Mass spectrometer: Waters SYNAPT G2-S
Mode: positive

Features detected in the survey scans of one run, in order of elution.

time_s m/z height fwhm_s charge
109 137.045 8.9e3 29 -
109 169.097 8.4e3 12 -
109 154.050 7.0e3 26 -
109 134.060 7.0e3 30 -
109 178.050 6.8e3 33 -
109 367.063 6.7e3 22 -
109 114.037 6.5e3 12 -
109 267.134 6.4e3 21 -
109 103.054 5.8e3 21 -
109 253.117 5.1e3 21 -
109 254.102 5.0e3 29 -
109 237.074 3.8e3 59 -
109 212.092 3.3e3 17 -
109 107.049 3.3e3 26 -
109 122.060 3.1e3 12 -
109 245.098 3.0e3 29 -
109 241.106 2.6e3 33 -
109 133.050 2.5e3 12 -
109 182.027 2.4e3 29 -
109 199.109 2.4e3 17 -
109 211.108 2.4e3 24 -
109 138.092 1.7e3 17 -
109 155.071 1.5e3 17 -
112 289.089 3.1e5 21 -
112 217.105 2.3e5 14 -
112 247.129 9.2e4 12 -
112 201.124 4.7e4 17 -
112 304.150 2.1e4 17 -
112 229.118 1.0e4 17 -
112 132.045 1.0e4 26 -
112 286.140 9.1e3 17 -
112 401.141 7.7e3 21 -
112 184.097 7.3e3 26 -
112 269.111 7.0e3 17 -
112 116.071 6.4e3 30 -
112 381.078 5.7e3 38 -
112 223.096 5.5e3 17 -
112 213.123 2.2e3 17 -
112 150.056 2.2e3 21 -
112 178.087 1.6e3 22 -
